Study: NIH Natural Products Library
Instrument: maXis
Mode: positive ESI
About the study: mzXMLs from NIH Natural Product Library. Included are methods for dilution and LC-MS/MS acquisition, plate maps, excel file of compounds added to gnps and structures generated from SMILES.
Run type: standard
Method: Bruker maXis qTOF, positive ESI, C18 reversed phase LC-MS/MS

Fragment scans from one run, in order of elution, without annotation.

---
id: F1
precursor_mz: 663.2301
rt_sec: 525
mass: [439.1974,661.4651,383.1381,495.2578,496.2685,552.3245,384.1383,551.3214,244.1776,661.3674,554.5734,497.3167,311.2875,383.0694,390.8565,497.2713,339.6742,394.2674,226.9552,283.2563,494.6749,551.1058]
h: [1.00,0.89,0.78,0.66,0.60,0.50,0.46,0.43,0.33,0.33,0.32,0.31,0.31,0.30,0.30,0.30,0.30,0.30,0.28,0.28,0.28,0.28]

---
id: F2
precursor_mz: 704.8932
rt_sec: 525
mass: [226.9465,607.3826,495.2697,551.3197,702.4756,292.0516,701.4766,289.0899,702.0069,343.1342,362.1414,447.3239,636.8769,310.3178,173.0772,268.2911,251.1369,416.3186,635.2706,702.4155,311.3030,321.1532]
h: [1.00,0.49,0.42,0.41,0.31,0.25,0.25,0.24,0.24,0.23,0.23,0.23,0.23,0.23,0.22,0.22,0.21,0.21,0.21,0.21,0.20,0.20]

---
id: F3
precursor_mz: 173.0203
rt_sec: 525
mass: [159.0905,141.0523,147.0899,146.0935,145.0876,160.1056,134.0894,156.0745,144.0249,157.0893,160.0916,161.1236,160.1009]
h: [1.00,0.58,0.52,0.51,0.48,0.44,0.42,0.41,0.40,0.39,0.30,0.30,0.26]

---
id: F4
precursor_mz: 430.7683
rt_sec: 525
mass: [311.2929,226.9476,158.9651,428.3102,318.9705,313.2910,260.2930,96.8828,243.2300,252.1472,395.8102,428.2443,312.2913,429.1715,284.2744,318.1300]
h: [1.00,0.90,0.78,0.48,0.46,0.45,0.31,0.30,0.29,0.29,0.25,0.25,0.24,0.22,0.17,0.07]

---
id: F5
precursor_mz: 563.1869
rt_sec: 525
mass: [561.3873,280.0887,157.8611,228.1681,281.2879,226.9546,287.1002,519.7562,560.3746,391.2815,158.9582,493.3124,380.2971,442.2910,265.1415,560.8763,282.2763,289.1711,560.5257,217.0923,122.1023,371.1580]
h: [1.00,0.59,0.56,0.56,0.55,0.54,0.52,0.49,0.47,0.43,0.39,0.39,0.38,0.38,0.37,0.37,0.36,0.35,0.35,0.32,0.32,0.32]

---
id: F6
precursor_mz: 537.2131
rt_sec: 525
mass: [535.3347,197.9784,533.8253,183.0918,240.2408,281.2991,534.5521,295.8905,360.0085,336.7899,411.6617,245.1364,478.3538,225.9907,457.3174,534.3220,299.9406,371.1618,129.9913,149.0431,238.1323,521.3318]
h: [1.00,0.73,0.55,0.48,0.46,0.41,0.41,0.38,0.38,0.37,0.36,0.35,0.35,0.34,0.34,0.34,0.33,0.33,0.32,0.32,0.32,0.32]

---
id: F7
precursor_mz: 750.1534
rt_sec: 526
mass: [709.3743,711.3749,710.3807,712.3796,693.3456,695.3418,694.3492,387.2033,653.3152,696.3510,333.0688,654.3186,315.0478,521.2161,713.3876,631.4204,655.3145,335.0573,269.0952,487.1816,331.1429,447.1538]
h: [1.00,0.58,0.54,0.28,0.22,0.15,0.09,0.05,0.04,0.04,0.04,0.04,0.03,0.03,0.03,0.03,0.03,0.03,0.03,0.03,0.02,0.02]

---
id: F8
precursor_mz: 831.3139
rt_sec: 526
mass: [607.3421,719.4692,173.0758,226.9515,477.2063,720.4656,721.4795,776.5234,663.4074,722.5047,421.1346,829.6343,495.1975,608.3380,591.3239,829.4881,216.9262,391.2650,262.0905,664.3917,453.1593,131.0347]
h: [1.00,0.85,0.75,0.64,0.52,0.52,0.47,0.33,0.31,0.31,0.29,0.29,0.28,0.28,0.26,0.24,0.24,0.24,0.24,0.24,0.23,0.23]

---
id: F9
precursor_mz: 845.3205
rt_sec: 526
mass: [561.3425,279.0879,189.0942,842.6259,235.0950,785.5892,158.9680,265.9560,186.1283,733.4993,346.2082,243.0650,363.9838,261.0801,337.0815,843.6037,184.1097,294.9322,243.9398,506.2540,207.0984,507.1236]
h: [1.00,0.69,0.66,0.52,0.51,0.50,0.49,0.48,0.45,0.40,0.39,0.39,0.38,0.37,0.37,0.35,0.34,0.34,0.32,0.32,0.31,0.31]

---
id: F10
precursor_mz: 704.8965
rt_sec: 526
mass: [226.9478,607.3824,114.8992,459.9976,456.9804,691.4066,465.9716,226.9205,265.9648,685.4124,458.8416,619.3879,640.4166,698.8684,129.9892,266.9589,133.9878,477.0175,669.4058,345.1473,362.9328,156.9469]
h: [1.00,0.38,0.26,0.24,0.24,0.23,0.22,0.22,0.22,0.22,0.21,0.21,0.21,0.21,0.21,0.21,0.20,0.20,0.20,0.20,0.20,0.20]

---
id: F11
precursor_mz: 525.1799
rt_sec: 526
mass: [184.8880,457.3251,204.9874,522.5993,390.2264,371.1661,523.5948,419.8909,230.1833,389.1460,523.3531,226.0412,355.1491,482.2785,342.2516,311.2927,169.8272,247.0874,522.5039,497.6886,523.2594,443.3414]
h: [1.00,0.79,0.76,0.76,0.72,0.69,0.63,0.61,0.59,0.57,0.52,0.51,0.51,0.51,0.49,0.48,0.45,0.45,0.45,0.44,0.41,0.40]

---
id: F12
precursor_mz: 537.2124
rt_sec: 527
mass: [407.0663,282.2808,326.9566,327.9650,200.8651,330.8439,348.1514,455.3184,143.0922,432.2521,184.8811,265.9583,198.9516,336.8002,128.9516,197.9675,300.0676,366.4066,535.3751,129.9888,201.0682,344.9798]
h: [1.00,0.97,0.93,0.91,0.90,0.90,0.90,0.88,0.78,0.78,0.76,0.76,0.72,0.69,0.67,0.67,0.66,0.66,0.64,0.62,0.62,0.62]

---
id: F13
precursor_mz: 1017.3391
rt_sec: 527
mass: [1015.7289,1014.6948,303.1151,1013.6975,349.1298,406.1767,304.1259,267.1053,957.6532,840.5475,904.5831,903.6144,350.1337,905.6278,285.1144,730.4351,183.1454,954.7189,269.8675,791.4781,327.1869,265.9582]
h: [1.00,0.69,0.51,0.39,0.37,0.29,0.29,0.28,0.28,0.27,0.26,0.25,0.25,0.24,0.23,0.22,0.21,0.21,0.21,0.21,0.20,0.20]

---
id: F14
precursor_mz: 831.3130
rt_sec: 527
mass: [719.4683,607.3369,720.4738,226.9527,495.2250,776.5330,533.2598,496.2208,829.6533,590.3608,173.0775,608.3405,721.4689,718.0090,829.6074,663.3939,183.9762,479.2188,775.8563,158.9643,379.2692,775.5209]
h: [1.00,0.80,0.74,0.52,0.52,0.48,0.42,0.42,0.41,0.39,0.36,0.35,0.34,0.33,0.33,0.32,0.25,0.25,0.25,0.24,0.23,0.23]

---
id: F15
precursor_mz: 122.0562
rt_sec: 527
mass: [107.0710,106.0644,108.0770,120.1049,107.1291]
h: [1.00,0.64,0.40,0.19,0.08]

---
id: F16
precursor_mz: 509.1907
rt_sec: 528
mass: [507.3104,120.0176,189.1137,184.1112,129.9947,506.3655,507.2276,172.1306,243.1210,278.1833,341.1788,438.2278,198.9519,107.0755,371.1656,116.0521,284.2576,294.7960,310.2021,371.1388,347.1463,461.2115]
h: [1.00,0.64,0.61,0.60,0.56,0.52,0.52,0.51,0.51,0.48,0.48,0.48,0.46,0.44,0.42,0.41,0.41,0.41,0.40,0.40,0.39,0.38]

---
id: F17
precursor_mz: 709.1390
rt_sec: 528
mass: [226.9491,706.1340,686.4399,705.4619,149.0650,371.1573,497.2722,633.3959,129.9935,707.4653,668.4599,316.1969,695.3221,311.3003,383.1561,631.4489,705.6681,394.9276,706.4957,265.9612,313.9183,383.0889]
h: [1.00,0.85,0.83,0.82,0.74,0.74,0.67,0.63,0.62,0.62,0.59,0.56,0.55,0.54,0.54,0.54,0.54,0.53,0.53,0.51,0.51,0.51]

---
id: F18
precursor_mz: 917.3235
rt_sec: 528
mass: [293.1666,333.0886,311.1121,241.0796,213.0905,391.2742,294.1786,265.1138,293.0997,915.6843,259.0939,914.6608,277.1022,287.0839,407.1460,265.9588,175.0695,859.6156,181.0910,287.7075,200.0961,333.9397]
h: [1.00,0.95,0.71,0.67,0.57,0.54,0.50,0.49,0.49,0.48,0.48,0.48,0.46,0.45,0.45,0.44,0.42,0.42,0.42,0.40,0.38,0.38]

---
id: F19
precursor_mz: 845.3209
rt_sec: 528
mass: [843.6429,279.0892,733.4830,561.3170,785.5891,673.4506,729.4988,604.4794,226.9535,185.1307,786.5888,842.6519,387.1783,408.1841,411.2498,492.3360,506.2719,522.8325,205.0941,188.1570,247.0972,268.9565]
h: [1.00,0.86,0.54,0.49,0.46,0.43,0.43,0.39,0.38,0.36,0.36,0.35,0.33,0.32,0.32,0.32,0.32,0.32,0.31,0.31,0.31,0.30]

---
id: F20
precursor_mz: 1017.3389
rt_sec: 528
mass: [1015.7271,1014.7125,349.1326,367.1429,406.1852,1013.7183,285.1116,303.1223,226.9505,957.6571,333.1727,319.0843,342.1693,954.6718,350.1208,370.1603,324.1526,1014.6243,317.1344,158.9643,321.1327,389.1643]
h: [1.00,0.88,0.70,0.55,0.48,0.45,0.41,0.41,0.39,0.37,0.36,0.35,0.35,0.33,0.32,0.31,0.30,0.30,0.30,0.29,0.28,0.28]

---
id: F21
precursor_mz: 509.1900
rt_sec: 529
mass: [506.3250,507.3183,268.8332,319.9922,226.9557,479.2608,129.9893,371.1613,481.8087,368.1589,190.0157,304.9810,372.1655,456.3997,172.1128,442.2879,151.9661,306.9445,430.2576,327.2279,357.1645,369.1945]
h: [1.00,0.78,0.67,0.56,0.49,0.48,0.47,0.43,0.43,0.41,0.40,0.38,0.38,0.38,0.37,0.37,0.36,0.36,0.36,0.35,0.35,0.35]

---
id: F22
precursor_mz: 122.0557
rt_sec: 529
mass: [107.0708,102.0011,106.0645,120.0790,108.0728]
h: [1.00,0.52,0.47,0.36,0.33]

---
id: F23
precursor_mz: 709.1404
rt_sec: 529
mass: [707.4529,707.4854,440.1516,707.1489,495.2676,443.3475,184.8902,283.2660,695.3599,654.5537,696.3534,227.1897,607.3497,369.7951,437.1296,505.3480,226.9498,311.3020,353.8466,537.3087,311.0096,705.4834]
h: [1.00,1.00,0.90,0.87,0.77,0.72,0.71,0.70,0.70,0.63,0.63,0.62,0.62,0.59,0.57,0.57,0.56,0.56,0.56,0.56,0.54,0.54]

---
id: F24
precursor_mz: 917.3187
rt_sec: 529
mass: [293.1685,351.1061,333.0919,311.1118,857.6132,305.1015,245.0810,248.0702,287.0887,789.9940,391.2829,914.6742,263.0897,392.2752,352.0995,280.1559,745.4863,216.9360,260.0946,866.4070,276.1628,334.3007]
h: [1.00,0.59,0.47,0.41,0.37,0.36,0.35,0.25,0.25,0.25,0.24,0.24,0.23,0.23,0.22,0.20,0.20,0.19,0.19,0.19,0.18,0.18]

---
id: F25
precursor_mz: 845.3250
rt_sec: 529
mass: [279.0852,843.6312,135.8888,621.3710,275.2177,843.4676,371.2433,304.9671,297.0938,457.2675,786.5935,842.6298,252.0910,265.9554,371.1551,418.2949,785.5781,133.0363,236.9826,261.0730,561.0898,161.0962]
h: [1.00,0.75,0.56,0.50,0.46,0.45,0.43,0.40,0.38,0.38,0.38,0.38,0.37,0.37,0.36,0.36,0.36,0.35,0.35,0.35,0.35,0.34]

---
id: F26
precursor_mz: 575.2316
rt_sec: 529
mass: [463.2962,573.4092,539.3589,573.5396,436.7593,464.3066,256.1042,372.1526,351.1757,354.4309,375.1959,251.0492,147.0625,357.1400,571.9662,315.1545,535.2485,218.9147,471.3205,307.1119,352.2124,371.1612]
h: [1.00,0.36,0.34,0.34,0.34,0.32,0.29,0.29,0.28,0.28,0.28,0.28,0.26,0.26,0.25,0.24,0.23,0.23,0.23,0.21,0.21,0.21]

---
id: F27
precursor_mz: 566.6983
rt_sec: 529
mass: [563.3719,564.3884,226.9530,158.9646,563.4433,440.8116,134.9993,298.2892,156.9550,532.3607,561.2925,298.3407,265.9659,475.3127,210.1177,418.4543,481.2496,282.2753,307.1010,161.0229,457.1824,213.0126]
h: [1.00,1.00,0.48,0.44,0.41,0.33,0.30,0.30,0.28,0.28,0.28,0.27,0.26,0.26,0.25,0.25,0.25,0.24,0.24,0.23,0.23,0.22]

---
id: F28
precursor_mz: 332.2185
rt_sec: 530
mass: [240.2666,103.0349,107.0841,241.2543,302.2033,210.0975,188.0619,208.8416,250.7245,314.1519,286.1271,274.1489,119.0866,191.0349]
h: [1.00,0.54,0.54,0.40,0.39,0.36,0.34,0.32,0.32,0.32,0.28,0.22,0.09,0.05]

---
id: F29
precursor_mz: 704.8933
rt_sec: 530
mass: [226.9517,158.9602,495.2707,213.0097,701.4730,607.4028,289.0838,482.2806,362.7448,517.4323,673.4415,129.9848,253.8859,329.0089,465.1147,693.3583,153.0478,289.1447,345.1587,537.3040,317.1752,121.9575]
h: [1.00,0.50,0.29,0.28,0.28,0.27,0.26,0.26,0.25,0.25,0.25,0.25,0.25,0.24,0.24,0.24,0.23,0.23,0.23,0.23,0.22,0.21]

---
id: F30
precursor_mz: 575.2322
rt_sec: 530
mass: [463.2990,573.4046,464.2939,371.1629,435.6748,532.3198,162.9990,246.1042,388.4769,573.0859,299.1597,298.2688,352.1818,219.0416,251.1693,128.0521,129.9895,506.3466,177.0488,202.0328,236.9797,333.1738]
h: [1.00,0.67,0.44,0.42,0.40,0.39,0.30,0.29,0.29,0.29,0.29,0.28,0.28,0.27,0.27,0.27,0.26,0.26,0.25,0.25,0.25,0.25]
